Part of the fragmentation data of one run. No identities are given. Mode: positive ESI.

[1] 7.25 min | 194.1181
[194.1189,100]
[135.0437,40]
[170.9589,10]
[107.0518,9]
[172.9892,9]
[97.0273,8]
[141.9721,8]
[189.0498,8]
[133.9308,7]
[99.9875,6]

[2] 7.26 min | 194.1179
[194.1195,100]
[135.0438,23]
[108.9977,15]
[169.1021,14]
[181.1203,14]
[171.0108,12]
[80.9475,11]
[169.1260,10]
[153.0542,10]
[162.9852,9]

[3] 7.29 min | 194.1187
[194.1197,100]
[135.0443,48]
[153.0040,12]
[156.9953,11]
[142.9686,10]
[141.9685,10]
[125.0324,9]
[180.9892,8]
[95.0506,8]
[177.0579,7]

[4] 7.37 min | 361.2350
[361.2363,100]
[327.0584,21]
[272.0686,13]
[142.1284,12]
[157.0232,11]
[286.0878,11]
[301.0303,10]
[111.0796,9]
[150.9930,9]
[83.0837,8]

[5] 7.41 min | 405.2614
[405.2665,100]
[134.9993,16]
[339.2202,16]
[381.1446,15]
[140.9187,14]
[125.0618,13]
[117.9638,12]
[201.1666,12]
[80.9449,11]
[228.0510,11]

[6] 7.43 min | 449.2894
[449.2883,100]
[183.0658,22]
[393.1842,15]
[138.1040,14]
[381.0398,13]
[286.0325,12]
[153.0897,11]
[335.0217,10]
[107.9656,10]
[324.8153,9]

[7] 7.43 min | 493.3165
[493.3111,100]
[80.9478,12]
[308.8966,12]
[428.9071,11]
[332.8929,10]
[367.1411,10]
[97.0639,10]
[237.1072,9]
[98.0656,9]
[423.2150,9]

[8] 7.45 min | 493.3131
[493.3126,100]
[402.8589,17]
[374.9761,17]
[321.2356,16]
[415.2611,15]
[358.0034,15]
[406.9164,15]
[149.1253,14]
[360.8381,14]
[109.0666,13]

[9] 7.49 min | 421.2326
[421.2356,100]
[321.1404,19]
[197.1187,18]
[83.0214,17]
[351.1368,15]
[146.9811,15]
[419.0855,13]
[173.0224,13]
[105.0157,12]
[272.9473,11]

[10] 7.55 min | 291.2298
[291.2300,100]
[123.1220,7]
[246.9325,7]
[145.0190,6]
[276.8707,6]
[97.9928,6]
[249.9788,6]
[251.0864,6]
[234.0780,5]
[250.9929,5]

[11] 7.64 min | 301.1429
[301.1432,100]
[115.0789,21]
[215.0252,17]
[165.9355,17]
[254.1940,16]
[151.9381,16]
[160.9879,13]
[299.2072,13]
[165.0110,13]
[223.0106,13]

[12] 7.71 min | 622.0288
[622.0302,100]
[540.0080,17]
[274.9251,10]
[246.9212,9]
[287.9474,7]
[227.9241,7]
[331.9525,6]
[558.0111,6]
[329.9673,6]
[212.9161,5]

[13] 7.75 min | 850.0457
[807.9998,100]
[850.0514,21]
[809.0074,17]
[359.9464,14]
[299.9257,11]
[184.0743,9]
[245.9415,9]
[293.0422,8]
[406.1216,8]
[835.6091,8]

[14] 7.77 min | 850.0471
[807.9965,100]
[850.0508,21]
[808.9968,20]
[236.9568,6]
[774.9820,6]
[98.9872,6]
[666.2731,6]
[323.0099,6]
[768.9844,6]
[516.8212,5]

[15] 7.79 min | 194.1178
[194.1192,100]
[135.0407,10]
[117.0219,7]
[188.0006,7]
[132.0525,7]
[171.0059,7]
[170.9805,6]
[125.9642,5]
[97.9658,5]
[133.9278,5]

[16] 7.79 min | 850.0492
[808.0016,100]
[850.0424,22]
[675.9785,17]
[563.9610,11]
[809.0016,10]
[227.9328,9]
[99.0452,8]
[655.9780,8]
[196.9231,8]
[301.0056,7]

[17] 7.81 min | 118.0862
[118.0873,100]
[76.9330,17]
[78.9864,9]

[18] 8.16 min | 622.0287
[622.0295,100]
[540.0033,12]
[227.9250,8]
[558.0148,5]
[247.9378,4]
[393.9631,4]
[475.9992,3]
[269.9453,3]
[287.9503,3]
[247.9668,3]

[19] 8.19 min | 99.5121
[97.0095,100]
[96.0073,7]

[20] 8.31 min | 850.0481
[808.0012,100]
[850.0493,29]
[809.0165,13]
[729.6915,10]
[408.9516,9]
[519.7755,9]
[155.1044,8]
[608.6486,8]
[811.0273,8]
[259.0510,8]

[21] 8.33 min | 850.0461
[808.0020,100]
[850.0471,30]
[809.0109,17]
[299.9329,8]
[543.9575,6]
[742.9711,6]
[807.9357,6]
[249.9007,6]
[297.8723,5]
[478.3813,5]

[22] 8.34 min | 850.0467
[808.0048,100]
[850.0527,35]
[675.9910,16]
[319.9354,12]
[347.2325,11]
[809.0613,10]
[135.0035,8]
[313.1581,8]
[184.0728,8]
[809.0046,8]

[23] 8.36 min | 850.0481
[808.0021,100]
[850.0379,26]
[809.0008,22]
[235.0293,7]
[417.3579,7]
[184.0720,7]
[334.9068,6]
[344.9363,6]
[457.2366,6]
[660.9982,6]

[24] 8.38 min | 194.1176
[194.1201,100]
[135.0428,21]
[172.1081,14]
[177.1277,13]
[117.0339,10]
[165.9589,9]
[170.9565,9]
[136.0424,7]
[162.9862,7]
[146.9573,7]

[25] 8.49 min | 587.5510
[587.5449,100]
[382.9278,24]
[380.9126,24]
[358.8618,21]
[206.9985,18]
[123.0457,17]
[532.2961,17]
[217.0884,16]
[531.0832,16]
[195.1081,16]

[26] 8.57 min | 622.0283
[622.0256,100]
[540.0107,14]
[393.9662,7]
[477.9956,6]
[331.9544,6]
[394.9795,4]
[189.9888,3]
[269.9405,3]
[505.9439,3]
[290.9268,3]

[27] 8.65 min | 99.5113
[88.0051,100]
[97.0090,85]
[77.9836,42]
[97.9990,30]

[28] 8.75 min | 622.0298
[622.0270,100]
[351.9626,10]
[540.0073,7]
[333.9613,5]
[371.9732,5]
[558.0135,5]
[212.9111,4]
[475.9934,4]
[415.9844,4]
[455.9885,4]

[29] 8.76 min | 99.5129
[97.0154,100]
[89.0021,51]
[98.0080,22]

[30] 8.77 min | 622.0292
[622.0281,100]
[540.0026,18]
[225.9310,6]
[269.9399,6]
[248.9117,6]
[558.0123,5]
[447.6763,5]
[227.9263,5]
[475.3056,5]
[477.9792,5]

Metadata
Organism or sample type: Citrus sinensis
Mass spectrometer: maXis 4G
Preparation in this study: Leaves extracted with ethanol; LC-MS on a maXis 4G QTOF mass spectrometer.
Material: leaf
Method: maXis 4G LC-MS
Extract: ethanol
Study: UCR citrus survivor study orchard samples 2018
